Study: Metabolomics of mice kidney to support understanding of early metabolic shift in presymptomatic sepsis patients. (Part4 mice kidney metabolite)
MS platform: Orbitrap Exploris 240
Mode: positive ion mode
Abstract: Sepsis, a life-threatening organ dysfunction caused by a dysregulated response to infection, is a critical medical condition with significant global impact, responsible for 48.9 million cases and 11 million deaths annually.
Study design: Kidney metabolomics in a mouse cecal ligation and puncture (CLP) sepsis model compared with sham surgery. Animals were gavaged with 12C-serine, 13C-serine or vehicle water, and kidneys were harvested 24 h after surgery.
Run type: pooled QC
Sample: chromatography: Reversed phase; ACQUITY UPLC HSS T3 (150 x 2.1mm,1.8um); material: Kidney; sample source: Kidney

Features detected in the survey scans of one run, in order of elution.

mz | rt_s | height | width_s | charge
297.158 | 428 | 6.3e5 | 4 | -
544.317 | 428 | 5.9e5 | 3 | -
752.428 | 428 | 5.0e5 | 3 | 2
673.379 | 428 | 4.8e5 | 5 | -
684.881 | 428 | 4.0e5 | 3 | -
227.175 | 428 | 3.5e5 | 6 | -
712.382 | 428 | 2.6e5 | 5 | -
821.459 | 429 | 2.2e6 | 3 | 2
745.577 | 429 | 2.1e6 | 3 | 3
821.709 | 429 | 2.0e6 | 3 | -
845.918 | 429 | 2.0e6 | 3 | 2
507.318 | 429 | 1.9e6 | 3 | -
894.491 | 429 | 1.6e6 | 3 | -
894.892 | 429 | 1.6e6 | 3 | -
529.300 | 429 | 1.5e6 | 3 | 1
564.281 | 429 | 1.4e6 | 3 | 3
821.206 | 429 | 1.2e6 | 3 | 1
895.093 | 429 | 9.9e5 | 3 | -
745.410 | 429 | 8.2e5 | 4 | 1
852.442 | 429 | 7.6e5 | 3 | 1
555.355 | 429 | 7.0e5 | 3 | -
628.023 | 429 | 6.7e5 | 4 | -
895.296 | 429 | 5.6e5 | 3 | -
894.290 | 429 | 5.0e5 | 3 | -
301.162 | 429 | 4.5e5 | 3 | -
429.308 | 429 | 3.7e5 | 4 | -
807.203 | 429 | 1.6e6 | 3 | 2
806.953 | 429 | 1.1e6 | 3 | 2
638.690 | 429 | 1.1e6 | 3 | 3
229.227 | 429 | 7.7e5 | 3 | -
229.144 | 429 | 4.4e5 | 3 | -
727.405 | 429 | 4.2e5 | 6 | -
335.134 | 429 | 4.2e5 | 3 | -
888.241 | 429 | 3.2e5 | 3 | -
753.075 | 429 | 2.5e5 | 3 | -
697.899 | 430 | 1.9e6 | 3 | -
750.407 | 430 | 1.6e6 | 3 | -
764.744 | 430 | 1.4e6 | 3 | -
688.371 | 430 | 1.3e6 | 3 | -
698.148 | 430 | 1.2e6 | 4 | -
688.472 | 430 | 1.0e6 | 3 | -
764.633 | 430 | 9.3e5 | 3 | 3
819.064 | 430 | 8.5e5 | 2 | -
688.271 | 430 | 8.4e5 | 3 | -
750.184 | 430 | 8.2e5 | 3 | 3
675.667 | 430 | 8.2e5 | 3 | -
697.648 | 430 | 8.0e5 | 3 | 1
374.229 | 430 | 7.9e5 | 2 | -
765.079 | 430 | 7.8e5 | 3 | 3
819.266 | 430 | 7.4e5 | 3 | -
764.522 | 430 | 7.3e5 | 4 | 3
688.171 | 430 | 7.0e5 | 4 | 2
844.205 | 430 | 6.1e5 | 3 | -
675.267 | 430 | 5.7e5 | 3 | 2
844.082 | 430 | 5.4e5 | 3 | -
863.981 | 430 | 4.9e5 | 5 | -
757.127 | 430 | 4.7e5 | 3 | -
860.336 | 430 | 4.7e5 | 3 | -
107.085 | 430 | 4.6e5 | 5 | -
455.739 | 430 | 3.8e5 | 3 | -
767.412 | 430 | 3.4e5 | 9 | -
169.122 | 430 | 3.4e5 | 6 | -
839.667 | 430 | 3.0e5 | 5 | -
675.467 | 431 | 1.3e6 | 3 | -
688.571 | 431 | 1.0e6 | 3 | -
823.089 | 431 | 9.6e5 | 3 | -
675.369 | 431 | 9.4e5 | 4 | -
675.567 | 431 | 9.1e5 | 4 | -
536.342 | 431 | 8.2e5 | 3 | -
750.741 | 431 | 8.0e5 | 3 | -
865.473 | 431 | 7.9e5 | 4 | 3
750.295 | 431 | 7.7e5 | 3 | 3
822.923 | 431 | 7.6e5 | 3 | 3
699.680 | 431 | 7.4e5 | 3 | -
358.270 | 431 | 7.1e5 | 7 | -
811.082 | 431 | 6.9e5 | 3 | 3
614.838 | 431 | 6.9e5 | 3 | -
844.457 | 431 | 6.2e5 | 3 | -
705.506 | 431 | 6.0e5 | 3 | -
860.213 | 431 | 5.9e5 | 3 | -
874.344 | 431 | 5.1e5 | 4 | -
699.979 | 431 | 5.0e5 | 3 | -
866.478 | 431 | 4.5e5 | 3 | -
659.177 | 431 | 4.2e5 | 3 | -
844.334 | 431 | 3.8e5 | 3 | -
859.960 | 431 | 3.5e5 | 3 | 2
223.130 | 431 | 3.5e5 | 3 | -
180.102 | 431 | 2.7e5 | 5 | -
378.239 | 431 | 1.5e6 | 3 | -
647.849 | 431 | 9.7e5 | 3 | -
705.649 | 431 | 9.4e5 | 3 | -
811.248 | 431 | 9.0e5 | 3 | -
834.442 | 431 | 8.6e5 | 3 | 2
647.599 | 431 | 7.8e5 | 3 | -
973.498 | 431 | 7.3e5 | 3 | -
109.101 | 431 | 7.2e5 | 3 | -
195.099 | 431 | 6.7e5 | 3 | -
973.297 | 431 | 6.4e5 | 3 | -
777.311 | 431 | 6.0e5 | 3 | -
599.381 | 431 | 5.6e5 | 2 | -
